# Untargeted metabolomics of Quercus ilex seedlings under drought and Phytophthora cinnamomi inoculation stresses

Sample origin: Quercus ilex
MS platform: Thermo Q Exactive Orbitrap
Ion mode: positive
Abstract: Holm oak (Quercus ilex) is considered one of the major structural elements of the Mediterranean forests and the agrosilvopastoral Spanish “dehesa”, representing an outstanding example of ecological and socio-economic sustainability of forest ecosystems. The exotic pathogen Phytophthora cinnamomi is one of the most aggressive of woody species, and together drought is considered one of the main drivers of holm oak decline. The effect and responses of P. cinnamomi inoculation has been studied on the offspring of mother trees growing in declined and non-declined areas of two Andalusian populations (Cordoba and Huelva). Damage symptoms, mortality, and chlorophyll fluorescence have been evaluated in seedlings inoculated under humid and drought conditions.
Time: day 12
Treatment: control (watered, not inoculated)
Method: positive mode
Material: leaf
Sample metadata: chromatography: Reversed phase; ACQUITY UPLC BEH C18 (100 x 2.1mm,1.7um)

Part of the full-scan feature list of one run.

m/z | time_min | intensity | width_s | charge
197.081 | 4.19 | 8.5e6 | 3 | -
403.157 | 4.19 | 3.9e6 | 4 | -
219.062 | 4.19 | 3.4e6 | 3 | -
156.102 | 4.19 | 3.4e6 | 3 | -
481.167 | 4.19 | 1.8e6 | 3 | -
381.115 | 4.19 | 1.1e6 | 3 | -
325.125 | 4.20 | 3.1e6 | 3 | -
375.107 | 4.20 | 2.3e6 | 5 | 1
303.143 | 4.20 | 1.5e6 | 3 | -
431.152 | 4.20 | 1.5e6 | 4 | -
455.152 | 4.20 | 1.1e6 | 3 | -
340.196 | 4.21 | 7.6e6 | 3 | 1
295.138 | 4.21 | 4.2e6 | 3 | -
265.104 | 4.21 | 2.3e6 | 4 | -
147.044 | 4.21 | 2.2e6 | 4 | -
243.122 | 4.21 | 2.0e6 | 3 | -
467.081 | 4.21 | 1.4e6 | 3 | -
333.095 | 4.21 | 1.3e6 | 4 | -
314.123 | 4.21 | 1.2e6 | 3 | -
163.060 | 4.21 | 1.1e6 | 6 | -
348.050 | 4.21 | 1.1e6 | 3 | -
379.090 | 4.21 | 1.1e6 | 3 | -
385.280 | 4.23 | 6.4e6 | 3 | -
107.049 | 4.23 | 5.1e6 | 4 | -
419.115 | 4.23 | 2.6e6 | 3 | -
339.275 | 4.23 | 2.3e6 | 3 | -
217.049 | 4.23 | 1.1e6 | 3 | -
289.070 | 4.24 | 7.8e6 | 4 | 1
372.144 | 4.24 | 5.4e6 | 4 | 1
601.131 | 4.24 | 2.9e6 | 3 | -
365.099 | 4.24 | 2.1e6 | 3 | -
361.146 | 4.24 | 1.4e6 | 3 | -
577.133 | 4.24 | 1.1e6 | 4 | 1
483.146 | 4.24 | 1.1e6 | 5 | -
405.136 | 4.25 | 8.6e6 | 3 | 1
425.084 | 4.25 | 1.6e6 | 2 | -
359.169 | 4.27 | 2.6e6 | 3 | -
131.049 | 4.27 | 1.9e6 | 4 | -
367.102 | 4.27 | 1.3e6 | 3 | -
227.125 | 4.27 | 1.2e6 | 6 | -
393.153 | 4.27 | 1.0e6 | 4 | -
487.201 | 4.28 | 6.2e6 | 3 | 1
565.188 | 4.28 | 2.9e6 | 3 | -
504.228 | 4.28 | 2.7e6 | 3 | 1
363.143 | 4.28 | 2.4e6 | 3 | -
519.204 | 4.28 | 2.3e6 | 4 | 1
237.073 | 4.28 | 2.2e6 | 3 | -
438.139 | 4.28 | 1.5e6 | 3 | -
263.078 | 4.28 | 1.1e6 | 3 | -
469.191 | 4.28 | 1.1e6 | 4 | -
514.249 | 4.28 | 1.0e6 | 3 | -
463.157 | 4.28 | 1.0e6 | 3 | -
386.159 | 4.30 | 7.9e6 | 3 | -
331.136 | 4.30 | 5.3e6 | 3 | -
449.162 | 4.30 | 4.1e6 | 3 | -
213.112 | 4.30 | 2.5e6 | 3 | -
227.091 | 4.30 | 2.0e6 | 4 | -
388.175 | 4.30 | 1.7e6 | 3 | -
326.181 | 4.30 | 1.6e6 | 3 | -
245.102 | 4.30 | 1.2e6 | 8 | -
358.149 | 4.31 | 6.2e6 | 3 | -
387.128 | 4.31 | 5.5e6 | 3 | 1
193.083 | 4.31 | 3.3e6 | 3 | -
409.110 | 4.31 | 3.2e6 | 3 | -
404.157 | 4.31 | 2.6e6 | 6 | 1
389.178 | 4.31 | 1.8e6 | 9 | 1
379.138 | 4.31 | 1.4e6 | 2 | -
188.128 | 4.31 | 1.3e6 | 3 | -
149.117 | 4.31 | 1.3e6 | 4 | -
216.159 | 4.31 | 1.1e6 | 3 | -
432.186 | 4.31 | 1.1e6 | 5 | -
312.165 | 4.32 | 8.9e6 | 3 | 1
387.162 | 4.32 | 8.6e6 | 3 | 1
391.157 | 4.32 | 5.5e6 | 3 | 1
171.099 | 4.32 | 5.4e6 | 4 | -
185.117 | 4.32 | 5.3e6 | 4 | 1
481.167 | 4.32 | 2.4e6 | 3 | -
378.118 | 4.32 | 2.1e6 | 3 | -
476.212 | 4.32 | 1.6e6 | 3 | -
223.094 | 4.32 | 1.5e6 | 4 | -
411.126 | 4.32 | 1.4e6 | 3 | -
382.207 | 4.32 | 1.3e6 | 3 | -
439.123 | 4.34 | 4.4e6 | 4 | 1
209.153 | 4.34 | 4.3e6 | 5 | 1
209.081 | 4.34 | 1.4e6 | 7 | -
453.136 | 4.34 | 1.4e6 | 7 | -
247.117 | 4.34 | 1.2e6 | 5 | -
403.157 | 4.35 | 9.7e6 | 4 | -
398.201 | 4.35 | 8.1e6 | 4 | 1
335.133 | 4.35 | 5.3e6 | 5 | 1
145.086 | 4.35 | 4.3e6 | 4 | -
349.149 | 4.35 | 4.2e6 | 3 | -
565.188 | 4.35 | 3.5e6 | 3 | 1
363.143 | 4.35 | 2.9e6 | 3 | 1
199.060 | 4.35 | 2.7e6 | 3 | -
225.148 | 4.35 | 2.1e6 | 6 | 1
366.236 | 4.35 | 1.9e6 | 3 | -
191.091 | 4.35 | 1.8e6 | 5 | -
391.100 | 4.35 | 1.6e6 | 3 | -
358.269 | 4.35 | 1.6e6 | 3 | -
